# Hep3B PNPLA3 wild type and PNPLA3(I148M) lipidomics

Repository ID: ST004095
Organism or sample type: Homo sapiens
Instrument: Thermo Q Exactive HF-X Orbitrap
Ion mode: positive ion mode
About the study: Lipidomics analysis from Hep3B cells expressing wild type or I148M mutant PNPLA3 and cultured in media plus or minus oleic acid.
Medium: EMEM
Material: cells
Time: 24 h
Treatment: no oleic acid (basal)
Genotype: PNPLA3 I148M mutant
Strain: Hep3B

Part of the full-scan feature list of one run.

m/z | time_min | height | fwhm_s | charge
768.4761 | 9.18 | 7.0e5 | 11 | -
696.1583 | 9.18 | 6.9e5 | 9 | -
684.5153 | 9.18 | 5.3e5 | 14 | -
814.5588 | 9.20 | 1.2e6 | 15 | -
739.5131 | 9.20 | 9.4e5 | 11 | -
785.5114 | 9.20 | 8.7e5 | 11 | 1
758.4713 | 9.20 | 8.7e5 | 7 | 1
801.5927 | 9.20 | 7.2e5 | 12 | -
836.4636 | 9.20 | 5.6e5 | 13 | 1
595.4715 | 9.22 | 1.1e6 | 5 | 1
214.4467 | 9.22 | 8.4e5 | 28 | -
707.0223 | 9.22 | 6.3e5 | 11 | -
1357.0097 | 9.22 | 5.7e5 | 8 | -
361.2734 | 9.22 | 5.1e5 | 16 | -
750.5643 | 9.23 | 2.1e6 | 13 | 1
788.5179 | 9.23 | 1.1e6 | 14 | -
800.5789 | 9.23 | 1.1e6 | 14 | -
824.5805 | 9.26 | 1.2e6 | 14 | 1
700.5709 | 9.26 | 7.1e5 | 6 | -
663.6397 | 9.26 | 6.3e5 | 51 | -
826.5348 | 9.28 | 2.8e6 | 18 | 1
636.4591 | 9.28 | 8.0e5 | 11 | -
682.5616 | 9.28 | 7.8e5 | 7 | -
634.4797 | 9.29 | 9.5e5 | 16 | -
807.5616 | 9.31 | 1.6e6 | 18 | 1
841.5773 | 9.31 | 8.0e5 | 14 | -
1010.6622 | 9.31 | 7.1e5 | 8 | 1
387.2891 | 9.32 | 8.3e5 | 11 | -
1382.0222 | 9.32 | 7.4e5 | 13 | 1
710.5299 | 9.32 | 6.5e5 | 21 | -
862.4788 | 9.33 | 8.7e5 | 19 | -
742.4778 | 9.35 | 2.4e6 | 21 | 1
748.5537 | 9.35 | 1.9e6 | 31 | -
1408.0373 | 9.37 | 1.1e6 | 15 | 1
942.5813 | 9.37 | 8.0e5 | 5 | 1
214.4432 | 9.37 | 6.7e5 | 5 | -
727.0069 | 9.37 | 5.6e5 | 12 | -
883.5330 | 9.38 | 4.3e6 | 5 | 1
337.2734 | 9.38 | 1.8e6 | 29 | -
784.4882 | 9.38 | 1.6e6 | 8 | 1
621.4867 | 9.38 | 1.6e6 | 7 | 1
1466.0221 | 9.38 | 1.2e6 | 6 | 1
816.5738 | 9.38 | 8.1e5 | 10 | 1
704.1821 | 9.38 | 6.1e5 | 12 | -
788.4758 | 9.38 | 5.2e5 | 18 | -
790.5578 | 9.40 | 2.5e6 | 26 | -
905.5159 | 9.40 | 1.5e6 | 7 | 1
812.5232 | 9.40 | 1.4e6 | 6 | 1
881.5884 | 9.40 | 1.2e6 | 12 | -
710.0196 | 9.40 | 1.2e6 | 20 | -
699.0874 | 9.40 | 1.2e6 | 20 | -
773.5314 | 9.40 | 1.0e6 | 29 | -
795.5576 | 9.40 | 5.8e5 | 14 | -
1587.0474 | 9.40 | 5.0e5 | 5 | 1
724.4918 | 9.41 | 1.6e6 | 8 | 1
874.5574 | 9.41 | 1.4e6 | 9 | 1
1517.0395 | 9.41 | 4.9e5 | 6 | -
704.4658 | 9.42 | 1.4e6 | 23 | 1
720.5372 | 9.42 | 1.1e6 | 8 | -
705.4531 | 9.42 | 1.1e6 | 20 | -
704.4287 | 9.42 | 7.8e5 | 15 | 1
926.5745 | 9.44 | 4.5e6 | 9 | 1
649.5185 | 9.44 | 2.9e6 | 9 | 1
880.5857 | 9.44 | 2.4e6 | 11 | -
698.5568 | 9.44 | 1.6e6 | 8 | 1
717.6127 | 9.44 | 4.9e5 | 43 | -
662.4753 | 9.46 | 5.6e6 | 7 | 1
708.5332 | 9.46 | 1.0e6 | 18 | -
1458.0534 | 9.46 | 7.5e5 | 16 | -
521.4566 | 9.46 | 6.7e5 | 11 | -
931.5294 | 9.47 | 6.6e5 | 6 | -
909.5479 | 9.49 | 1.3e6 | 8 | 1
792.4911 | 9.49 | 8.4e5 | 14 | 1
1434.0512 | 9.51 | 1.1e6 | 14 | 1
1459.0569 | 9.51 | 6.3e5 | 13 | -
750.5067 | 9.53 | 6.1e6 | 8 | 1
749.5574 | 9.53 | 9.6e5 | 30 | -
1485.0712 | 9.53 | 5.3e5 | 15 | -
549.4872 | 9.56 | 2.7e6 | 7 | 1
608.4645 | 9.56 | 2.2e6 | 14 | 1
677.5592 | 9.56 | 2.2e6 | 12 | 1
830.4991 | 9.56 | 1.7e6 | 6 | 1
734.4724 | 9.56 | 7.8e5 | 7 | -
524.5037 | 9.57 | 5.0e5 | 8 | -
566.4181 | 9.59 | 2.6e6 | 8 | 1
571.4723 | 9.59 | 1.2e6 | 5 | 1
888.4959 | 9.59 | 5.8e5 | 13 | 1
700.5262 | 9.61 | 6.4e5 | 17 | -
852.5585 | 9.62 | 3.3e6 | 10 | 1
768.4933 | 9.62 | 1.9e6 | 16 | 1
743.5408 | 9.62 | 1.6e6 | 39 | 1
791.5606 | 9.62 | 1.3e6 | 27 | -
818.5075 | 9.62 | 1.0e6 | 10 | -
801.5971 | 9.62 | 6.7e5 | 11 | 1
1484.0665 | 9.62 | 5.6e5 | 14 | -
547.4716 | 9.64 | 1.3e6 | 8 | 1
734.5500 | 9.64 | 8.5e5 | 21 | -
814.5597 | 9.64 | 7.3e5 | 9 | -
710.4742 | 9.64 | 5.6e5 | 12 | 1
780.6380 | 9.65 | 1.0e6 | 7 | -
761.5857 | 9.65 | 8.0e5 | 73 | -
924.2692 | 9.65 | 6.8e5 | 6 | 1
1510.0830 | 9.65 | 6.7e5 | 12 | -
857.5142 | 9.65 | 5.5e5 | 9 | -
774.5725 | 9.66 | 1.6e6 | 25 | 1
724.8031 | 9.66 | 9.6e5 | 10 | -
784.5670 | 9.66 | 7.3e5 | 15 | -
736.5475 | 9.68 | 8.6e5 | 18 | -
1460.0655 | 9.68 | 6.9e5 | 17 | 1
708.5538 | 9.68 | 6.1e5 | 15 | -
784.5141 | 9.68 | 5.5e5 | 10 | -
780.6194 | 9.70 | 7.7e5 | 7 | -
1511.0856 | 9.70 | 6.3e5 | 12 | -
726.5423 | 9.70 | 5.8e5 | 9 | -
786.6010 | 9.70 | 5.3e5 | 44 | -
1564.0507 | 9.70 | 5.1e5 | 4 | -
730.8997 | 9.70 | 5.1e5 | 12 | -
742.5379 | 9.71 | 3.1e6 | 40 | -
1040.6732 | 9.71 | 1.9e6 | 8 | 1
798.5631 | 9.71 | 1.6e6 | 9 | 1
736.3444 | 9.71 | 1.4e6 | 12 | -
812.5444 | 9.71 | 1.2e6 | 7 | 1
1589.0637 | 9.71 | 1.0e6 | 7 | 1
897.4821 | 9.71 | 1.0e6 | 4 | -
761.5331 | 9.71 | 7.1e5 | 11 | -
903.4982 | 9.71 | 5.5e5 | 5 | -
881.5152 | 9.72 | 4.8e6 | 7 | 1
1227.7569 | 9.72 | 4.1e6 | 8 | 1
788.5223 | 9.72 | 4.0e6 | 10 | 1
1597.0339 | 9.72 | 1.7e6 | 6 | 1
1735.0848 | 9.72 | 1.6e6 | 3 | 1
778.5646 | 9.72 | 6.4e5 | 6 | -
1442.0190 | 9.72 | 5.1e5 | 15 | -
1244.7832 | 9.74 | 1.9e6 | 8 | 1
730.4770 | 9.74 | 1.6e6 | 24 | -
1468.0386 | 9.74 | 1.5e6 | 9 | 1
717.5258 | 9.74 | 1.5e6 | 22 | -
721.5866 | 9.74 | 8.2e5 | 9 | -
725.7917 | 9.74 | 6.4e5 | 11 | -
597.4877 | 9.75 | 4.7e6 | 9 | 1
760.4869 | 9.75 | 2.4e6 | 8 | 1
1249.7383 | 9.75 | 1.9e6 | 9 | 1
523.4722 | 9.75 | 1.9e6 | 7 | 1
1761.1023 | 9.75 | 1.3e6 | 5 | 1
580.4705 | 9.75 | 6.6e5 | 12 | -
786.9680 | 9.75 | 6.3e5 | 14 | -
737.3588 | 9.75 | 5.6e5 | 19 | -
796.5137 | 9.75 | 5.0e5 | 11 | -
750.5637 | 9.77 | 2.4e6 | 13 | 1
325.2736 | 9.77 | 1.4e6 | 12 | -
214.4442 | 9.77 | 1.1e6 | 18 | -
766.5952 | 9.77 | 9.7e5 | 17 | -
1476.0040 | 9.77 | 6.9e5 | 6 | 1
712.5142 | 9.77 | 6.7e5 | 5 | -
690.5039 | 9.77 | 6.5e5 | 12 | -
1518.0520 | 9.77 | 6.3e5 | 9 | -
711.5406 | 9.79 | 4.3e6 | 15 | 1
1623.0495 | 9.79 | 1.8e6 | 5 | 1
816.5737 | 9.79 | 1.0e6 | 22 | 1
1620.0419 | 9.79 | 5.1e5 | 12 | -
840.5738 | 9.80 | 2.5e6 | 12 | 1
692.5672 | 9.80 | 1.9e6 | 9 | -
1787.1186 | 9.80 | 1.3e6 | 5 | 1
340.2926 | 9.80 | 1.0e6 | 18 | -
1615.0821 | 9.80 | 8.9e5 | 9 | 1
823.5481 | 9.80 | 7.5e5 | 6 | -
689.6289 | 9.80 | 6.6e5 | 7 | -
387.2891 | 9.81 | 1.2e6 | 12 | -
363.2890 | 9.81 | 6.8e5 | 14 | -
838.5577 | 9.83 | 1.3e6 | 7 | 1
907.5306 | 9.84 | 4.3e6 | 10 | 1
923.4963 | 9.84 | 9.3e5 | 7 | 1
929.5124 | 9.84 | 8.0e5 | 9 | -
764.5207 | 9.87 | 5.3e6 | 6 | 1
928.5913 | 9.87 | 1.4e6 | 9 | 1
826.5941 | 9.87 | 8.3e5 | 31 | -
800.5902 | 9.87 | 7.7e5 | 12 | -
737.5032 | 9.87 | 6.1e5 | 16 | -
911.5647 | 9.87 | 6.0e5 | 6 | -
878.6212 | 9.87 | 5.6e5 | 12 | -
756.4752 | 9.89 | 1.3e6 | 14 | 1
756.6343 | 9.89 | 9.0e5 | 11 | -
697.4860 | 9.89 | 7.0e5 | 8 | 1
756.6176 | 9.89 | 6.5e5 | 6 | -
762.6724 | 9.89 | 5.6e5 | 8 | -
1670.0596 | 9.89 | 5.1e5 | 4 | -
756.4882 | 9.90 | 1.1e6 | 12 | 1
651.5342 | 9.90 | 1.1e6 | 10 | 1
536.5035 | 9.90 | 6.0e5 | 14 | -
806.4949 | 9.92 | 1.8e6 | 8 | 1
814.5356 | 9.92 | 1.2e6 | 9 | 1
794.5070 | 9.92 | 9.9e5 | 14 | -
721.5018 | 9.93 | 2.1e6 | 9 | 1
738.5300 | 9.95 | 5.9e6 | 5 | 1
743.4828 | 9.95 | 1.1e6 | 9 | 1
282.2789 | 9.95 | 8.1e5 | 15 | -
719.5719 | 9.96 | 1.8e6 | 8 | 1
827.6003 | 9.96 | 5.6e5 | 16 | -
722.5328 | 9.98 | 1.4e6 | 10 | 1
573.4879 | 9.98 | 1.3e6 | 7 | -
708.5369 | 9.98 | 5.8e5 | 6 | -
764.5478 | 9.99 | 2.7e6 | 7 | 1
571.4613 | 9.99 | 6.2e5 | 16 | -
747.5180 | 10.01 | 1.1e6 | 13 | -
723.5712 | 10.01 | 5.0e5 | 8 | -
818.5692 | 10.02 | 7.1e6 | 10 | 1
601.5175 | 10.02 | 1.4e6 | 12 | 1
750.5074 | 10.04 | 7.1e6 | 7 | 1
878.5739 | 10.04 | 2.0e6 | 12 | 1
409.7537 | 10.04 | 1.3e6 | 11 | -
668.5470 | 10.04 | 7.6e5 | 6 | -
1510.0821 | 10.05 | 1.7e6 | 11 | 1
803.0371 | 10.05 | 1.5e6 | 12 | -
686.5571 | 10.05 | 1.5e6 | 7 | 1
1472.0689 | 10.05 | 9.8e5 | 7 | 1
833.5171 | 10.05 | 8.1e5 | 5 | -
1495.0545 | 10.05 | 7.8e5 | 5 | -
1484.0674 | 10.05 | 7.8e5 | 9 | 1
1590.0749 | 10.05 | 6.8e5 | 6 | -
703.5385 | 10.05 | 5.5e5 | 32 | -
575.5033 | 10.07 | 6.2e6 | 21 | 1
818.5085 | 10.07 | 4.7e6 | 13 | 1
824.5924 | 10.07 | 2.9e6 | 13 | 1
882.5989 | 10.07 | 2.7e6 | 13 | 1
836.5450 | 10.07 | 2.4e6 | 12 | 1
1192.8086 | 10.07 | 2.3e6 | 4 | -
791.5439 | 10.07 | 2.1e6 | 14 | 2
715.5736 | 10.07 | 2.0e6 | 13 | 1
1536.1000 | 10.07 | 1.8e6 | 12 | 1
780.9719 | 10.07 | 1.5e6 | 7 | -
870.5229 | 10.07 | 1.4e6 | 12 | -
786.5603 | 10.07 | 9.5e5 | 12 | -
1192.3087 | 10.07 | 9.1e5 | 8 | -
730.5768 | 10.07 | 9.0e5 | 8 | -
781.9629 | 10.07 | 7.9e5 | 12 | -
1528.0618 | 10.07 | 7.7e5 | 5 | -
731.5801 | 10.07 | 7.1e5 | 26 | -
774.2140 | 10.08 | 5.2e6 | 9 | -
787.9856 | 10.08 | 2.5e6 | 10 | -
788.5462 | 10.08 | 2.0e6 | 5 | 1
1181.8182 | 10.08 | 1.4e6 | 8 | -
1541.0646 | 10.08 | 1.3e6 | 4 | 1
799.5285 | 10.08 | 1.1e6 | 8 | 2
781.1612 | 10.08 | 9.8e5 | 10 | -
786.9713 | 10.10 | 5.1e6 | 10 | -
775.2051 | 10.10 | 2.7e6 | 9 | -
780.6869 | 10.10 | 1.9e6 | 8 | -
780.3711 | 10.10 | 1.2e6 | 7 | 3
864.5080 | 10.10 | 1.1e6 | 11 | -
1193.3136 | 10.10 | 1.1e6 | 9 | -
820.5740 | 10.10 | 1.1e6 | 12 | -
410.2553 | 10.10 | 9.7e5 | 8 | -
785.5621 | 10.10 | 8.1e5 | 6 | -
1556.0718 | 10.10 | 6.8e5 | 8 | -
1582.0811 | 10.11 | 2.4e6 | 7 | 1
780.9583 | 10.11 | 1.8e6 | 14 | -
520.5083 | 10.11 | 1.5e6 | 8 | -
771.5198 | 10.11 | 7.7e5 | 7 | -
1805.2257 | 10.11 | 7.3e5 | 7 | -
780.6191 | 10.13 | 5.7e6 | 12 | 1
1041.7029 | 10.13 | 3.4e6 | 7 | 1
780.6623 | 10.13 | 3.0e6 | 14 | 1
780.4201 | 10.13 | 1.7e6 | 16 | -
1006.6695 | 10.13 | 1.4e6 | 8 | -
1585.0888 | 10.13 | 9.9e5 | 5 | -
527.4341 | 10.13 | 7.3e5 | 33 | -
803.4991 | 10.13 | 7.1e5 | 10 | -
468.3892 | 10.13 | 6.3e5 | 34 | -
1586.1162 | 10.14 | 3.3e6 | 11 | 1
1046.6572 | 10.14 | 2.7e6 | 9 | 1
1498.0862 | 10.14 | 2.3e6 | 12 | 1
699.6057 | 10.14 | 7.7e5 | 3 | -
723.5146 | 10.16 | 1.3e6 | 6 | -
813.3077 | 10.16 | 5.9e5 | 15 | -
814.5595 | 10.17 | 2.0e6 | 6 | -
852.5571 | 10.17 | 1.0e6 | 6 | -
302.7908 | 10.17 | 7.3e5 | 24 | -
810.5790 | 10.19 | 1.2e6 | 12 | -
914.5745 | 10.19 | 1.1e6 | 4 | -
844.5260 | 10.19 | 1.1e6 | 12 | 1
524.5036 | 10.19 | 9.6e5 | 6 | -
214.4482 | 10.20 | 1.5e6 | 11 | -
201.6432 | 10.20 | 5.9e5 | 6 | -
1456.0371 | 10.22 | 1.7e6 | 10 | 1
786.5284 | 10.22 | 1.7e6 | 6 | -
1468.0378 | 10.22 | 1.7e6 | 5 | 1
703.5426 | 10.22 | 6.7e5 | 16 | -
570.5469 | 10.23 | 3.9e6 | 6 | 1
1494.0531 | 10.23 | 1.8e6 | 13 | 1
1540.0453 | 10.23 | 1.2e6 | 13 | 1
744.4116 | 10.23 | 1.0e6 | 5 | -
799.9140 | 10.23 | 7.6e5 | 15 | -
760.4842 | 10.25 | 5.5e6 | 6 | 1
840.5761 | 10.25 | 3.5e6 | 7 | 1
847.6019 | 10.25 | 2.9e6 | 6 | 1
341.3049 | 10.25 | 2.1e6 | 5 | -
385.2735 | 10.25 | 2.0e6 | 7 | 1
214.4450 | 10.25 | 1.9e6 | 10 | -
1487.0285 | 10.25 | 1.5e6 | 6 | 1
866.5899 | 10.25 | 1.3e6 | 11 | -
1497.9883 | 10.25 | 9.6e5 | 5 | -
732.6701 | 10.25 | 9.3e5 | 5 | -
776.4612 | 10.25 | 9.2e5 | 5 | -
613.5192 | 10.25 | 8.8e5 | 10 | -
1566.0575 | 10.25 | 6.6e5 | 9 | -
1502.0212 | 10.26 | 6.6e6 | 6 | 1
1544.0690 | 10.26 | 4.2e6 | 13 | 1
676.4907 | 10.26 | 1.9e6 | 9 | 1
1482.0537 | 10.26 | 1.6e6 | 10 | -
702.5355 | 10.26 | 1.1e6 | 52 | -
823.5491 | 10.26 | 1.1e6 | 9 | -
201.6388 | 10.26 | 5.6e5 | 12 | -
747.5188 | 10.28 | 7.9e5 | 9 | -
367.3207 | 10.28 | 7.4e5 | 11 | -
767.5641 | 10.29 | 5.5e6 | 12 | -
1570.0825 | 10.29 | 1.4e6 | 11 | 1
867.5944 | 10.29 | 8.4e5 | 7 | -
1489.0357 | 10.29 | 7.2e5 | 4 | -
577.5159 | 10.29 | 5.9e5 | 13 | -
438.3786 | 10.29 | 5.8e5 | 18 | -
1483.0561 | 10.31 | 1.3e6 | 12 | -
688.6341 | 10.31 | 1.2e6 | 16 | -
689.4944 | 10.31 | 7.3e5 | 14 | -
723.5732 | 10.31 | 5.9e5 | 13 | -
749.5323 | 10.32 | 6.8e6 | 12 | 1
861.5476 | 10.32 | 3.7e6 | 7 | 1
721.5480 | 10.32 | 2.6e6 | 27 | -
664.5267 | 10.32 | 1.9e6 | 20 | 1
1547.0819 | 10.32 | 1.7e6 | 11 | -
1509.0708 | 10.32 | 1.3e6 | 5 | -
761.5158 | 10.32 | 9.4e5 | 13 | -
669.6203 | 10.32 | 9.4e5 | 17 | -
1532.0842 | 10.32 | 9.3e5 | 16 | -
699.6036 | 10.32 | 8.6e5 | 21 | -
1528.0381 | 10.33 | 5.6e6 | 7 | 1
214.4441 | 10.33 | 1.3e6 | 6 | -
1625.0629 | 10.33 | 9.4e5 | 5 | 1
786.5022 | 10.35 | 5.8e6 | 8 | 1
1513.0409 | 10.35 | 1.6e6 | 10 | 1
771.5161 | 10.35 | 1.5e6 | 13 | -
770.7379 | 10.35 | 8.7e5 | 5 | -
1551.0272 | 10.35 | 8.5e5 | 4 | -
765.4441 | 10.35 | 7.9e5 | 4 | -
1539.0615 | 10.37 | 2.1e6 | 7 | 1
888.5655 | 10.37 | 1.1e6 | 10 | -
1508.0682 | 10.37 | 9.3e5 | 9 | -
1548.0901 | 10.37 | 5.9e5 | 10 | -
822.5274 | 10.38 | 3.1e6 | 9 | 1
1650.0688 | 10.38 | 9.2e5 | 4 | 1
666.6027 | 10.38 | 7.3e5 | 13 | -
574.4468 | 10.38 | 5.2e5 | 4 | -
627.5343 | 10.39 | 5.6e6 | 10 | -
885.5485 | 10.39 | 3.8e6 | 5 | 1
492.4772 | 10.39 | 3.1e6 | 7 | 1
532.4701 | 10.39 | 1.3e6 | 8 | 1
589.5188 | 10.39 | 1.1e6 | 11 | -
928.5919 | 10.39 | 9.9e5 | 11 | 1
384.3258 | 10.39 | 8.6e5 | 17 | -
909.5433 | 10.39 | 8.3e5 | 7 | -
907.5311 | 10.39 | 7.4e5 | 4 | -
848.5438 | 10.39 | 6.2e5 | 7 | -
526.4829 | 10.39 | 5.8e5 | 8 | -
702.6510 | 10.41 | 6.7e6 | 14 | -
726.5066 | 10.41 | 6.4e6 | 8 | 1
510.4880 | 10.41 | 2.7e6 | 8 | 1
716.5675 | 10.41 | 1.8e6 | 9 | 1
734.5333 | 10.41 | 1.0e6 | 11 | -
599.5035 | 10.41 | 7.6e5 | 14 | -
1050.6936 | 10.42 | 7.0e5 | 9 | 1
731.6861 | 10.42 | 6.8e5 | 8 | -
702.5069 | 10.44 | 5.7e6 | 8 | -
887.5629 | 10.44 | 2.5e6 | 10 | -
698.5561 | 10.44 | 1.1e6 | 10 | 1
743.6761 | 10.44 | 8.8e5 | 10 | -
727.6703 | 10.44 | 7.9e5 | 12 | -
723.6020 | 10.44 | 7.7e5 | 16 | -
573.4882 | 10.44 | 7.0e5 | 9 | -
386.3416 | 10.44 | 6.7e5 | 11 | -
561.4876 | 10.44 | 6.5e5 | 7 | -
520.5087 | 10.44 | 5.4e5 | 7 | -
867.5800 | 10.44 | 5.4e5 | 6 | -
729.6613 | 10.45 | 4.5e6 | 15 | 1
797.5303 | 10.45 | 4.3e6 | 10 | 1
862.6251 | 10.45 | 3.9e6 | 11 | 1
707.6055 | 10.45 | 2.8e6 | 15 | 1
755.5578 | 10.45 | 2.5e6 | 6 | -
628.5381 | 10.45 | 2.4e6 | 10 | -
816.5490 | 10.45 | 1.6e6 | 12 | 1
884.6081 | 10.45 | 1.2e6 | 11 | 1
810.5778 | 10.45 | 1.1e6 | 13 | -
691.5732 | 10.45 | 8.2e5 | 10 | -
1555.0923 | 10.45 | 7.4e5 | 12 | -
750.5650 | 10.47 | 6.3e6 | 10 | 1
805.5548 | 10.47 | 2.2e6 | 18 | -
603.5312 | 10.47 | 1.1e6 | 16 | -
651.5348 | 10.47 | 7.9e5 | 9 | -
820.5181 | 10.47 | 7.3e5 | 8 | -
772.5482 | 10.47 | 6.1e5 | 6 | -
658.5969 | 10.47 | 6.1e5 | 11 | -
735.5360 | 10.47 | 6.0e5 | 5 | -
